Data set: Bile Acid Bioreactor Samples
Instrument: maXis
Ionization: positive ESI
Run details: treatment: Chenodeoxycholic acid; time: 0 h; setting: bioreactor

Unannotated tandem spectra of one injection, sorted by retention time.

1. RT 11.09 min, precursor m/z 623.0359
540.006	999
623.033	875
477.990	354
558.017	264
475.992	211
393.971	173
455.988	169
541.008	144
415.972	105
413.976	86
331.955	72
351.959	67
289.945	59
353.957	49
478.980	47
371.970	45
457.986	43
373.963	40
290.932	40
287.952	38

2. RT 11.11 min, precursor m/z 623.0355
540.005	999
623.031	931
477.991	341
558.016	292
393.970	224
455.988	204
475.992	197
415.973	146
413.979	116
541.014	99
351.957	88
331.952	85
353.957	61
457.984	61
478.990	57
290.926	48
559.015	46
289.943	42
395.967	41
125.992	40
291.937	36
416.968	36

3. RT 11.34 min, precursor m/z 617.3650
219.173	999
336.125	339
351.119	212
615.589	199
189.087	153
353.127	117
259.163	113
354.130	105
356.116	100
321.118	93
493.185	84
553.554	81

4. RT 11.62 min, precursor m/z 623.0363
623.031	999
540.004	919
558.017	298
455.988	287
477.993	280
393.967	229
475.997	214
413.976	181
541.017	132
331.953	115
351.959	103
311.944	98
415.974	90
457.984	88
269.942	77
289.953	69
353.957	63
395.980	58
476.995	56
247.937	55
414.962	53
559.025	51

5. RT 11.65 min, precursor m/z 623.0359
540.008	999
623.028	997
477.988	597
393.969	289
558.015	191
415.974	187
413.977	186
475.995	180
455.989	175
289.944	137
204.972	105
457.987	98
416.964	82
478.990	79
291.940	75
349.959	72
494.007	68
541.005	66
226.973	61
560.024	61
331.963	60
394.975	60

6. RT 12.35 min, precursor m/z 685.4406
685.436	999
176.061	75
296.932	56
158.966	43
320.921	42
496.995	41

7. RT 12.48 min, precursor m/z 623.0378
226.952	999
540.020	787
285.950	598
558.038	576
353.954	525
351.960	474
580.986	416

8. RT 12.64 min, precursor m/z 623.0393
623.037	999
540.004	973
226.956	895
558.014	545
308.890	473
134.021	434
416.950	434
176.064	402
352.943	402
158.017	396

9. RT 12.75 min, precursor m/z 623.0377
540.010	999
541.001	624
623.040	581
621.420	430
158.958	426
280.973	323
354.931	275
475.991	254

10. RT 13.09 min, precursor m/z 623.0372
540.008	999
477.991	530
216.920	496
158.963	433
226.953	397
200.956	263
443.931	233
225.933	230
351.957	217
267.939	213
264.207	207
336.940	200
361.246	200
540.998	200

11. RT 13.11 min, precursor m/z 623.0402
540.007	999
623.032	932
216.920	599
558.020	481
226.954	475
477.986	446
393.970	414
457.982	337
351.957	290
413.990	227
292.919	207
158.964	187
284.820	160
331.951	130
225.969	124
202.962	122
246.925	116
414.960	116

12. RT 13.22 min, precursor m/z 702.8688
226.951	999
158.963	161
362.927	108
430.910	39
294.941	38
227.953	37
90.975	26
498.901	15
228.953	13
291.911	13

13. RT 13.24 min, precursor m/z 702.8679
226.952	999
158.963	170
362.927	104
430.912	97
90.975	40
294.934	34
228.953	18
498.898	13
566.881	13
289.918	11
295.948	11

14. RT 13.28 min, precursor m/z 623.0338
623.030	999
540.004	593
558.017	326
393.970	183
216.923	166
226.947	155
541.005	154
413.975	143
455.976	111
477.988	107
559.015	106
200.945	98
158.965	82
331.958	69
560.028	66
217.932	66
351.956	65
188.993	59
352.891	59
204.973	58
329.973	56
457.006	56

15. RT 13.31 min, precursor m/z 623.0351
540.008	999
623.036	947
558.017	384
477.990	348
393.972	236
475.991	197
541.006	189
455.988	161
415.970	121
413.981	110
289.936	89
125.991	85
351.960	80
353.952	77
331.953	72
333.951	66
311.948	61
186.961	59
559.024	56
493.996	54
191.960	52
203.964	51

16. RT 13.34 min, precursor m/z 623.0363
623.032	999
540.006	869
558.014	414
477.987	357
393.968	277
475.993	208
415.969	136
351.965	128
541.011	120
413.974	119
455.986	119
353.955	113
331.953	106
333.944	102
395.962	84
269.938	69
289.943	54
311.953	54
291.943	53
292.919	49
391.970	46
274.930	42

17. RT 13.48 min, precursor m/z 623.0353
623.031	999
540.006	991
477.989	463
558.015	335
475.993	224
455.987	193
393.969	159
413.979	137
415.973	131
541.008	121
331.954	89
351.959	73
353.954	51
289.944	49
457.982	42
269.935	42
478.984	41
559.016	40
125.993	37
352.949	37

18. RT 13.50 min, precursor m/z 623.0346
540.006	999
623.032	894
477.989	357
558.016	277
475.994	235
393.970	207
455.988	168
415.973	137
541.008	126
413.979	116
351.960	96
331.955	83
457.984	73
287.950	57
395.963	50
289.945	50
373.967	44
559.019	42
309.952	41
478.985	39
391.972	38
353.957	36

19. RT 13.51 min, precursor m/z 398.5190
133.972	999
115.960	405
151.984	228
131.978	205
247.931	174
373.961	168
116.967	145
149.986	134
177.979	127
351.968	123
318.981	103
150.986	101
277.960	98
334.928	91
290.997	89
256.882	78
98.961	74
113.963	73
178.998	71
287.944	70
371.980	70
286.968	63

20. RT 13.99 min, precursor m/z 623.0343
623.032	999
540.007	979
477.990	408
558.018	288
475.997	211
393.971	209
455.986	152
413.978	145
541.008	131
415.973	113
331.956	98
351.960	74
457.981	72
478.987	57
289.943	54
329.959	51
